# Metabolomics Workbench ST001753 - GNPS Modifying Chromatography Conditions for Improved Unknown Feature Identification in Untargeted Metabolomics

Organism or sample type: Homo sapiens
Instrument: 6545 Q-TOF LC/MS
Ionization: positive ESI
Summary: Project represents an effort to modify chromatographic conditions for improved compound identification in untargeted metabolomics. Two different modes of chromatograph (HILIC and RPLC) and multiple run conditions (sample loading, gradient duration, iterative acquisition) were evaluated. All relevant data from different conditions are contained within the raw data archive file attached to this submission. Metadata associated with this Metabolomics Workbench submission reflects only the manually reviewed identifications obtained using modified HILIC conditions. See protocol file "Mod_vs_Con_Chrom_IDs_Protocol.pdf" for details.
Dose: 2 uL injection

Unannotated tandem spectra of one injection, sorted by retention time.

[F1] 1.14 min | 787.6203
high (> 50 %): 184.0725
low (≤ 15 %): 185.0755

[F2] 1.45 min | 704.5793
high (> 50 %): 184.0725
mid (15–50 %): 704.5764
low (≤ 15 %): 185.0764

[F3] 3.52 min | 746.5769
high (> 50 %): 184.0724,746.5682

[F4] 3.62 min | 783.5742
high (> 50 %): 184.0726,783.5704
low (≤ 15 %): 185.0764

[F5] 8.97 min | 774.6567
high (> 50 %): 184.0726,774.6546
mid (15–50 %): 185.0747

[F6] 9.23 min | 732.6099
high (> 50 %): 184.0728
mid (15–50 %): 732.6083
low (≤ 15 %): 185.0758

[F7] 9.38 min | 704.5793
high (> 50 %): 184.0729
mid (15–50 %): 704.5774,185.0760

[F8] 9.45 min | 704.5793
high (> 50 %): 184.0730
mid (15–50 %): 704.5778,185.0758

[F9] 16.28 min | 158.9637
high (> 50 %): 90.9770
mid (15–50 %): 46.9861

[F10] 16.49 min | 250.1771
high (> 50 %): 250.1785,104.0999
mid (15–50 %): 137.0768

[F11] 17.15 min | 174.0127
high (> 50 %): 66.0343,106.0666
mid (15–50 %): 129.1026,161.1385

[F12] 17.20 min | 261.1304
high (> 50 %): 261.1281
low (≤ 15 %): 56.0495

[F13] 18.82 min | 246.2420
high (> 50 %): 246.2455,88.0752
mid (15–50 %): 124.0867,43.0538,70.0643,58.0661
low (≤ 15 %): 106.0843

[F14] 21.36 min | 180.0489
high (> 50 %): 120.0793,78.9855
mid (15–50 %): 162.0910
low (≤ 15 %): 79.0061

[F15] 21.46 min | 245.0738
high (> 50 %): 245.0721,125.0339

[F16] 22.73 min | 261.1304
high (> 50 %): 261.1277
low (≤ 15 %): 216.0924,191.1004

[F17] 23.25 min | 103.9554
high (> 50 %): 60.0798
mid (15–50 %): 76.0118,72.0804

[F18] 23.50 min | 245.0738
high (> 50 %): 245.0744
mid (15–50 %): 185.0435,145.0733
low (≤ 15 %): 182.1170

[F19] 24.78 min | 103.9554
high (> 50 %): 77.0382
mid (15–50 %): 59.0725
low (≤ 15 %): 58.0657

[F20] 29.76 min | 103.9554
high (> 50 %): 58.0655
mid (15–50 %): 60.0795,77.0129
low (≤ 15 %): 45.0316

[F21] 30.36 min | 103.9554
high (> 50 %): 60.0820
mid (15–50 %): 45.0334,63.0224
low (≤ 15 %): 45.0548

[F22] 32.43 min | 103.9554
high (> 50 %): 72.0803
mid (15–50 %): 58.0635,59.0721

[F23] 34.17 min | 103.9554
high (> 50 %): 58.0649,60.0817
mid (15–50 %): 77.0110

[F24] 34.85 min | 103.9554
high (> 50 %): 60.0811
mid (15–50 %): 45.0337,58.0645

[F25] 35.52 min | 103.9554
high (> 50 %): 60.0812,45.0343
mid (15–50 %): 58.0662,45.0578

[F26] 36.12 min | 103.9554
high (> 50 %): 60.0806,58.0651
mid (15–50 %): 59.0731
low (≤ 15 %): 62.9308

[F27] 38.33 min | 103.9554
high (> 50 %): 60.0799,45.9854
low (≤ 15 %): 46.0123

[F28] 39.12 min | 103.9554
high (> 50 %): 60.0808
mid (15–50 %): 72.0806,72.1624
low (≤ 15 %): 60.4541,60.1081

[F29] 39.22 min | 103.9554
high (> 50 %): 56.0490,58.0659
low (≤ 15 %): 71.2090

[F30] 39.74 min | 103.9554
high (> 50 %): 56.0489,58.0651,77.0383
low (≤ 15 %): 56.0747

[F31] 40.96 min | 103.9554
high (> 50 %): 58.0644,77.0374,60.0805,78.0459

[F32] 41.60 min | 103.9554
high (> 50 %): 45.0340,58.0647
mid (15–50 %): 78.0474

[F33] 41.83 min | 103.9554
high (> 50 %): 72.0801,72.9372,60.0795
low (≤ 15 %): 72.9719

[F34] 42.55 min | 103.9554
high (> 50 %): 60.0806,58.0638,45.0342

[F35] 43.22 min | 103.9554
high (> 50 %): 45.0574,45.0320
mid (15–50 %): 58.0639
low (≤ 15 %): 72.0792

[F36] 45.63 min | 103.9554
high (> 50 %): 45.0342,58.0645,60.0816,72.0804
mid (15–50 %): 62.0410,45.0571

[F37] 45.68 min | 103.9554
high (> 50 %): 60.0805
mid (15–50 %): 45.0569
low (≤ 15 %): 72.0788

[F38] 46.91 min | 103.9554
high (> 50 %): 60.0816
mid (15–50 %): 45.0342

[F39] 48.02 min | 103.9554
high (> 50 %): 60.0813
mid (15–50 %): 72.0812

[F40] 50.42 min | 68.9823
high (> 50 %): 41.0383
mid (15–50 %): 42.0352
